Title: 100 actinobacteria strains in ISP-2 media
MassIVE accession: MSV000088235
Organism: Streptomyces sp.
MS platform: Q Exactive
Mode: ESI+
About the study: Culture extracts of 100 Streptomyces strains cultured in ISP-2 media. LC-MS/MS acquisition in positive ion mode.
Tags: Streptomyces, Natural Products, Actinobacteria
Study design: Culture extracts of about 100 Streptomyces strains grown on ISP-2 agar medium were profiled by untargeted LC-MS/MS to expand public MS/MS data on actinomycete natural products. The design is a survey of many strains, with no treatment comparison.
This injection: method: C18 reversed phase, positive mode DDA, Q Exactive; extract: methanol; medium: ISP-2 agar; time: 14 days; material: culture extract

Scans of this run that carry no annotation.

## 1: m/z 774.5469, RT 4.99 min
774.547|100
694.536|12
654.505|8
756.536|7
614.474|7
672.516|4
636.494|4
265.227|3
676.525|3
695.540|3
361.321|2
296.269|2
712.547|2
226.217|2
655.508|2
757.541|2
392.363|2
283.238|1
322.310|1
343.311|1
615.479|1
673.520|1

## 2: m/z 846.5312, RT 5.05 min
802.542|100
846.529|79
282.254|38
803.545|26
742.522|22
378.348|22
784.532|19
704.522|12
642.467|11
766.518|11
748.509|10
828.522|10
708.478|9
700.509|8
722.530|7
743.523|6
664.488|5
265.227|5
785.533|5
640.490|5
686.457|4
644.500|4

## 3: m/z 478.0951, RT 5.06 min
320.074|100
362.084|23
478.095|20
330.058|18
321.077|9
331.063|3
363.088|3
319.066|2
348.069|1
460.084|1

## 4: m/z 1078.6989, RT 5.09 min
1078.695|100
1034.707|83
1033.698|42
1035.709|16
282.254|12
1060.687|12
1016.693|10
1015.685|10
1059.675|9
974.689|9
708.481|9
378.349|8
642.470|7
700.509|7
1061.696|5
744.499|5
973.678|5
1041.671|5
283.258|5
1042.670|4
1024.666|4
664.491|4

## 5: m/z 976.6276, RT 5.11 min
976.624|100
932.641|96
933.645|26
282.254|25
872.620|18
700.510|15
922.596|13
642.469|11
378.347|11
958.611|10
914.632|9
708.475|8
878.607|8
744.497|7
818.586|6
873.617|6
640.486|6
664.488|5
940.600|4
686.456|4
890.626|4
682.497|4

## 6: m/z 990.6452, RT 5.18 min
990.644|100
946.656|92
947.658|21
714.526|15
886.635|15
296.269|10
972.635|9
656.484|8
928.647|8
265.228|7
936.616|7
392.363|6
892.624|4
722.496|4
758.515|4
832.602|3
678.503|3
973.635|3
700.473|3
361.321|3
715.529|3
226.216|3

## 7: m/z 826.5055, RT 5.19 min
826.505|100
782.515|80
282.254|25
783.518|20
378.348|16
764.504|10
808.495|6
722.494|6
723.498|3
740.505|2
162.127|2
273.112|2
379.350|2
291.122|2
265.227|2
765.508|2
283.257|2
361.321|1
351.143|1
242.117|1
382.305|1
333.132|1

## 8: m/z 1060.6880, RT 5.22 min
1060.688|100
1016.698|84
1017.702|21
282.254|15
700.510|13
956.677|13
378.348|10
642.468|10
998.688|9
1042.676|8
1006.659|5
744.499|5
708.479|4
686.457|3
974.687|3
957.680|3
962.665|3
622.478|3
682.500|3
1043.680|3
1024.667|2
902.644|2

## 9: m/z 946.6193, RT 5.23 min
902.630|100
946.619|98
903.634|26
714.526|17
842.609|17
296.270|11
265.227|11
656.484|11
928.608|9
884.620|7
892.589|6
226.216|6
361.321|5
392.363|5
722.495|5
758.515|5
700.473|4
788.579|4
678.505|4
848.599|4
696.515|3
843.613|3

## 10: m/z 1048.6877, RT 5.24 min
1048.688|100
1004.698|82
1005.702|20
944.677|12
714.526|11
656.484|8
1030.676|8
986.688|7
296.269|7
994.659|5
265.227|5
392.364|5
758.515|5
700.474|4
722.494|4
950.665|3
678.506|3
1012.666|3
226.217|3
962.690|3
1003.685|2
945.678|2

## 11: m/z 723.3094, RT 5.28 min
662.293|100
630.267|94
647.294|22
663.297|21
723.309|20
631.270|17
582.231|16
691.282|11
618.303|10
444.162|8
678.506|7
560.261|6
426.152|6
648.298|5
586.277|5
618.482|5
588.254|4
679.319|4
679.505|4
620.280|4
187.112|3
616.250|3

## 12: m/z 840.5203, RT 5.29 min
840.520|100
796.531|75
797.534|18
296.269|12
392.363|9
265.227|6
736.510|6
273.112|5
226.217|5
778.522|4
291.122|3
343.310|3
361.321|3
822.511|3
322.310|3
754.519|3
737.515|2
351.143|2
395.133|2
288.191|2
708.469|1
247.096|1

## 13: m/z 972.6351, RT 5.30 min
972.635|100
928.646|84
929.649|22
868.625|16
714.526|13
656.484|9
910.635|8
954.625|8
296.270|7
265.227|6
758.513|5
700.474|4
392.363|4
936.615|4
918.605|4
226.216|3
869.627|3
955.624|3
361.321|3
722.495|3
678.506|3
911.638|2

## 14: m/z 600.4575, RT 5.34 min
600.458|100
540.256|29
508.230|29
265.227|6
226.216|4
296.269|3
361.321|3
343.311|2
582.448|2
201.123|2
401.240|2
392.363|2
322.310|2
512.395|2
551.404|2
557.283|1
490.220|1
507.218|1
161.132|1
189.127|1
522.246|1
107.085|1

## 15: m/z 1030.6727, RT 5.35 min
1030.667|100
986.674|82
987.671|20
968.639|17
1012.639|12
714.526|11
926.649|11
296.269|8
656.483|7
994.623|6
950.629|5
976.646|4
969.645|4
758.514|4
1013.639|4
392.363|4
265.228|4
927.650|3
722.492|3
908.617|3
700.474|3
332.306|3

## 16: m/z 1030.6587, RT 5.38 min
1030.672|100
986.682|85
987.685|23
968.644|17
926.666|11
1012.640|11
714.526|10
656.484|7
950.631|7
296.270|6
994.631|5
392.363|5
265.227|5
976.649|5
758.515|5
1013.649|4
722.493|4
700.472|4
927.637|3
678.505|3
969.647|3
715.531|2

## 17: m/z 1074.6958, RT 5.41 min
1074.693|100
1030.706|83
1012.668|22
1031.707|21
1056.656|20
1038.648|11
970.687|10
994.653|8
656.485|8
714.525|7
1029.662|5
296.270|5
1057.654|5
1020.670|4
392.365|4
1013.677|4
722.497|4
678.507|4
1039.655|3
700.478|3
715.533|3
758.520|3

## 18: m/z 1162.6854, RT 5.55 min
1162.684|100
1118.692|75
1074.704|61
1056.693|56
1100.684|39
1119.696|28
1038.684|23
1082.667|21
1075.698|16
1014.680|14
1057.687|14
1101.679|10
996.669|10
1144.677|9
1058.675|8
1020.667|6
1118.579|6
360.337|6
1022.651|6
1083.673|6
784.479|6
541.348|5

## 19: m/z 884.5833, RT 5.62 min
852.557|100
834.546|59
808.567|57
790.556|49
730.536|28
853.561|26
809.570|17
835.550|16
791.561|13
296.269|11
840.594|8
748.549|7
265.227|6
392.363|6
772.543|5
226.216|4
361.321|4
731.538|4
303.159|3
343.311|3
841.592|2
207.101|2

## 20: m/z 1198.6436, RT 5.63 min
1100.677|100
1101.682|28
1118.689|21
1082.666|17
288.192|9
596.391|7
244.165|5
1083.665|5
242.186|4
1064.650|4
1119.685|4
174.124|3
578.381|3
1022.633|3
622.406|3
356.254|3
270.181|2
130.098|2
498.320|2
1065.663|2
1167.546|2
516.326|2

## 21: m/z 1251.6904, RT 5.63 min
1100.677|100
1101.679|23
1118.686|18
1082.666|13
288.192|7
1154.710|6
1135.687|6
1136.692|6
242.186|5
560.355|4
1134.682|4
1117.671|3
596.390|3
1116.666|3
1083.667|3
1064.652|3
1099.661|3
1119.686|2
356.254|2
1152.685|2
1137.699|2
1022.630|2

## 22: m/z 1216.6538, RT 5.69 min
1119.691|100
1118.688|90
1083.670|67
1082.665|54
1100.676|43
1101.678|37
560.354|33
1137.702|25
1136.702|21
288.192|21
242.186|18
1065.656|16
1120.689|14
1064.650|12
244.165|12
516.327|9
776.484|8
1084.670|8
356.254|7
446.284|7
561.354|7
1040.640|6

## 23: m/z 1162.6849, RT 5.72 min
1118.692|100
1162.681|94
1074.705|65
1100.683|37
1056.694|36
1119.694|22
1144.670|22
1075.709|19
996.674|19
978.659|16
1040.653|12
1082.671|10
556.251|10
1014.684|9
1126.657|9
1022.648|8
1117.677|8
1145.660|7
187.111|6
1058.665|6
1057.686|6
193.882|6

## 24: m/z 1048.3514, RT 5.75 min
797.289|100
1003.676|49
765.263|41
779.278|38
955.308|37
937.298|29
159.117|21
187.111|17
798.293|17
829.317|17
893.308|16
985.672|16
747.253|16
689.195|16
875.302|14
1029.655|13
159.080|12
495.101|12
1004.683|12
938.300|10
581.174|10
172.088|10

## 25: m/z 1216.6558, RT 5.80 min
1118.687|100
1082.666|50
1100.677|36
1119.691|29
560.354|24
1136.698|13
1083.668|13
1064.657|11
288.191|10
1101.682|10
776.483|8
242.186|8
516.327|7
622.407|7
356.254|7
578.380|5
1040.634|5
596.390|5
1137.694|4
174.124|4
604.395|4
1065.652|3

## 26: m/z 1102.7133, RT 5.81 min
1102.700|100
1058.710|85
1040.701|36
1084.688|28
1059.715|24
1066.674|17
1022.687|17
1041.706|10
1085.689|8
998.690|8
996.640|5
1023.690|4
1004.677|3
980.678|3
1040.605|3
1083.672|3
1065.670|2
1067.674|2
360.337|2
978.625|2
1057.707|2
962.659|2

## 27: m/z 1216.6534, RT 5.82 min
1118.688|100
1082.666|40
1100.677|33
1119.691|29
560.354|22
1083.669|12
1136.699|11
288.192|8
1101.680|8
776.484|7
1064.656|7
622.406|7
516.329|6
242.186|6
1040.641|6
174.124|4
1137.704|4
578.379|4
244.166|3
356.254|3
596.391|3
1065.661|3

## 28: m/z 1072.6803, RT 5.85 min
1072.685|100
1028.697|95
1029.700|27
996.673|23
1010.678|18
1054.647|17
1022.650|16
978.663|16
1040.663|16
968.676|12
1036.637|7
1041.662|6
997.676|6
979.659|5
1011.672|5
1023.651|5
992.664|5
343.310|5
1004.637|5
936.648|4
1055.652|4
918.637|3

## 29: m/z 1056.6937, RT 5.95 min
1012.704|100
1056.694|88
1013.707|30
952.683|15
994.694|13
1038.683|8
343.311|7
976.684|7
1020.673|5
1002.662|5
958.670|4
953.687|4
995.701|3
1039.687|3
970.694|2
934.674|2
1003.666|2
1021.671|1
924.642|1
954.663|1
959.676|1
977.683|1

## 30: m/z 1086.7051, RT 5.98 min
1010.688|100
1054.677|92
1086.699|88
1042.718|65
992.678|56
1036.666|55
1011.692|23
1055.679|22
343.310|18
1068.675|17
1037.667|17
1041.693|16
1043.708|16
993.678|13
1067.672|13
950.663|12
1024.695|12
314.145|10
982.686|9
974.666|9
1032.678|8
1018.647|8

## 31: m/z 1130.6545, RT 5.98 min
1130.656|100
1086.666|86
1042.677|67
1024.666|29
964.645|23
1068.655|22
946.636|20
1112.648|20
1087.673|19
982.656|17
1026.646|14
1008.634|14
990.623|12
346.322|12
1043.681|11
1050.646|10
1025.670|7
1006.654|7
1069.661|6
1009.642|6
1027.651|5
1044.663|5

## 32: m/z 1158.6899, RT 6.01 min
1114.699|100
1158.687|94
1070.708|79
1052.700|62
1096.685|34
1071.709|23
1115.696|21
1053.696|16
992.676|15
1010.685|13
1034.685|12
1078.679|11
343.311|10
1054.672|10
1140.677|10
1097.681|9
484.893|8
374.353|7
414.979|7
749.649|7
314.154|7
974.663|7

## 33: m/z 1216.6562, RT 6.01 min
1118.687|100
1082.666|41
1119.690|30
1100.676|29
560.354|27
1136.699|14
1083.670|11
1064.656|10
1101.678|9
288.192|8
622.406|7
516.327|7
242.186|6
578.379|5
174.124|5
776.481|4
604.395|4
356.254|4
1040.643|4
561.358|4
1137.699|3
596.391|3

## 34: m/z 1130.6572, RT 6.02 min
1130.655|100
1086.666|91
1042.677|63
1024.669|30
964.648|23
1068.656|22
1087.672|22
982.652|19
1112.641|19
946.630|18
1026.644|15
1043.676|14
346.322|12
990.623|9
1008.631|8
965.651|7
1069.663|7
1025.667|6
1009.636|6
1113.645|5
991.627|5
1050.652|5

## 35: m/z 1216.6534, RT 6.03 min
1118.687|100
1082.667|44
1100.675|27
1119.691|27
560.354|16
1136.693|14
1083.668|13
1064.654|9
288.191|9
1101.676|8
242.186|8
776.482|8
1040.637|7
622.403|6
516.326|6
578.376|5
174.123|4
244.165|4
1065.652|3
1117.677|3
542.342|3
1137.692|2

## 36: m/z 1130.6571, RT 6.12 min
1130.656|100
1086.665|93
1042.678|55
1024.666|47
1068.655|27
1087.671|23
1112.647|23
1043.683|16
982.657|14
946.635|13
1008.637|12
990.622|12
1006.655|12
1050.648|11
964.648|10
1069.656|10
1025.670|9
1026.644|7
1009.638|6
1113.651|5
988.647|5
1044.650|4

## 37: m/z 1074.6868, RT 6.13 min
1030.705|100
1074.689|100
1012.670|32
1056.666|26
1031.711|23
970.686|13
1038.649|12
994.659|11
1029.697|9
1013.671|6
995.656|5
962.663|5
980.680|4
1042.675|4
345.327|4
123.080|4
998.677|4
952.653|4
997.685|4
650.046|4
1057.660|4
525.577|3

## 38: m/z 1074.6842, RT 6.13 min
1074.686|100
1030.698|93
1012.673|30
1056.658|30
1031.699|24
1029.693|15
970.668|12
994.661|12
1038.648|10
1057.662|10
1039.644|10
1042.668|8
1013.678|8
980.669|7
998.683|7
952.648|7
345.326|6
715.048|5
969.669|4
971.669|4
703.367|4
623.405|4

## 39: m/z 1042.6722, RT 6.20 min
1042.669|100
998.687|81
1024.643|29
980.653|24
999.687|22
962.649|11
938.667|11
1006.627|11
1025.644|8
944.660|8
981.657|7
988.646|6
997.678|5
1007.635|5
884.634|5
902.652|4
939.668|4
963.649|3
920.657|2
360.338|2
937.656|2
343.312|2

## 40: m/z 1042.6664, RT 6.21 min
1042.666|100
998.682|84
1024.635|32
980.645|29
999.684|24
962.639|14
938.669|13
1006.629|13
1025.636|9
981.644|8
944.656|7
988.648|6
902.649|4
1007.625|4
997.673|4
963.637|4
884.638|4
939.666|3
920.633|2
989.653|2
956.651|2
329.295|2

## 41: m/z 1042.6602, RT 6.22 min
1042.661|100
998.680|79
980.641|32
1024.636|29
999.675|22
1006.622|17
938.666|12
962.633|12
981.646|9
1025.639|8
988.647|6
944.661|6
1007.623|5
997.674|5
963.638|4
884.637|3
902.645|3
920.634|3
989.651|2
945.651|2
344.307|2
979.671|2

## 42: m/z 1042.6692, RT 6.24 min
1042.673|100
998.687|90
1024.655|27
999.692|24
980.659|23
938.669|14
962.655|13
1006.636|12
988.648|9
944.659|8
1025.651|7
981.655|7
884.634|6
902.648|6
997.677|5
939.669|4
1007.635|4
963.638|3
920.635|3
945.658|2
989.654|2
161.133|2

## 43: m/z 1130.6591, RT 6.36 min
1130.656|100
1086.667|83
1042.678|58
1024.670|33
1068.658|32
1112.646|26
1087.673|22
1008.632|19
946.635|16
1026.641|13
1094.632|12
964.640|11
990.619|11
982.659|10
1043.683|10
1025.668|10
1050.642|9
1113.653|8
1006.657|6
431.523|6
375.977|5
409.668|5

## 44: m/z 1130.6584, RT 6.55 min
1130.656|100
1086.667|87
1024.667|70
1042.678|54
1068.657|43
1006.662|27
1112.642|20
1087.670|19
1050.642|19
964.644|16
1069.655|13
1085.650|13
982.656|13
1025.669|12
1043.678|10
946.630|10
1008.635|9
1026.641|9
662.510|9
990.626|8
346.322|7
1041.667|6

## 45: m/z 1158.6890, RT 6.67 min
1158.687|100
1114.698|91
1052.698|85
1070.708|48
1096.688|42
1034.686|27
1115.703|24
308.113|22
1053.703|21
1078.671|17
1071.707|15
1097.690|15
343.311|11
1054.678|10
1010.682|10
1140.676|8
546.243|8
1035.685|7
974.666|6
1072.689|5
883.924|4
108.982|4

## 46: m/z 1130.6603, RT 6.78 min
1130.657|100
1086.667|76
1042.677|40
187.112|28
1112.647|27
1024.667|27
1068.656|24
964.645|20
1087.669|18
1008.636|14
159.117|13
990.626|11
946.635|10
1043.679|10
982.654|8
1094.635|8
1006.655|8
172.088|7
346.321|7
1113.650|6
1026.646|6
1069.658|6

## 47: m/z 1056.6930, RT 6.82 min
1024.667|100
1006.656|88
980.677|85
988.646|79
962.666|75
944.655|70
884.635|55
902.646|42
1025.669|34
1056.693|30
1007.659|29
1012.707|28
963.670|24
981.678|23
989.650|21
945.660|20
885.638|18
903.646|11
1038.673|9
920.654|8
1013.699|7
976.677|7

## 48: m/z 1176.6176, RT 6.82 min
308.113|100
546.244|54
451.171|30
400.223|20
211.144|10
499.292|10
287.139|9
183.149|8
590.235|7
547.247|7
596.260|7
949.451|6
309.116|6
850.386|6
471.297|6
695.327|5
192.102|4
432.166|4
452.175|4
364.102|3
905.463|3
477.187|3

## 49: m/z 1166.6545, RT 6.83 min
1000.643|100
1018.653|84
944.616|20
962.628|20
1001.648|19
858.581|16
914.606|16
1019.655|15
802.519|14
1078.669|13
982.628|10
702.468|9
956.623|8
940.620|7
1081.643|7
501.115|6
181.887|6
285.221|6
133.911|5
196.806|5
495.971|5
158.868|5

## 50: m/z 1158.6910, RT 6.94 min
1114.698|100
1158.687|93
1070.708|64
1052.698|32
1140.678|26
1096.682|21
1115.699|16
1053.693|14
992.676|13
1036.653|11
1071.715|11
1034.682|8
123.080|8
1004.636|7
932.781|7
343.310|7
308.114|7
795.650|7
775.630|7
314.215|6
996.184|6
217.990|6

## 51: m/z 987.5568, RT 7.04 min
150.091|100
388.223|48
293.149|30
211.144|17
386.207|14
183.149|11
777.415|8
678.349|7
273.123|7
485.276|7
438.238|6
418.196|6
151.095|6
389.226|5
457.281|5
650.353|4
241.118|4
325.155|4
537.306|3
565.265|3
360.228|3
123.080|2

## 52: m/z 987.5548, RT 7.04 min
150.091|100
388.223|47
293.149|25
211.144|16
386.207|15
183.149|9
273.123|8
777.416|7
438.239|5
678.350|5
389.226|5
485.276|5
418.197|4
457.280|4
537.307|3
650.353|3
241.118|3
390.237|2
360.228|2
400.223|2
151.095|2
314.296|2

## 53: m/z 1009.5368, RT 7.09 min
1009.536|100
894.473|20
965.509|6
895.476|5
850.480|3
735.404|3
689.403|2
123.081|2
123.042|1
621.339|1
966.522|1
109.065|1
912.483|1
560.300|1
990.953|1
141.907|1
231.874|1
213.188|1
250.944|1
168.978|1
219.239|1

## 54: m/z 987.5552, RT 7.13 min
150.091|100
388.223|48
293.149|26
386.207|17
211.144|15
273.123|12
183.149|9
418.197|7
678.350|7
777.418|7
485.275|6
438.239|6
537.306|4
389.226|4
457.281|4
151.094|3
650.356|3
241.118|3
565.265|2
277.155|2
749.423|2
291.170|2

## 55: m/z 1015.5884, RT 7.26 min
150.091|100
388.223|30
293.149|28
402.239|20
414.239|13
211.144|9
301.154|8
225.160|6
400.222|6
438.239|6
183.149|5
513.306|4
287.139|4
197.164|4
446.228|3
692.365|3
537.307|3
151.094|3
389.225|2
277.153|2
499.290|2
485.310|2

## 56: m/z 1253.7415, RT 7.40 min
638.366|100
620.356|63
602.345|32
639.369|13
621.358|6
584.334|5
353.244|4
486.260|4
123.080|3
534.281|3
504.273|3
522.283|3
1228.218|2
819.904|2
153.091|2
470.219|2
604.554|2
954.798|2
1024.831|2
1048.670|2
300.790|2
430.315|2

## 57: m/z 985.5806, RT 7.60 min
134.096|100
372.228|60
277.154|34
400.223|25
211.144|20
287.139|14
670.357|11
183.149|10
471.296|10
422.244|8
499.291|7
416.218|7
676.371|6
373.231|5
259.144|5
521.312|4
135.100|4
775.437|4
261.159|3
255.133|3
671.359|3
275.175|3

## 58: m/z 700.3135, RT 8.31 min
659.287|100
660.290|20
700.314|18

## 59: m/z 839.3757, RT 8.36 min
445.056|100
399.051|60
839.375|25
427.046|15
446.059|10
579.534|10
400.054|5
395.327|3
401.066|3
145.097|2
694.302|2
417.062|2
821.365|2
428.049|1
100.075|1
123.041|1
340.037|1
127.086|1
440.078|1
486.082|1
339.030|1
355.024|1

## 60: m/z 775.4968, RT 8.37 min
743.470|100
775.496|22
744.473|21
123.041|1
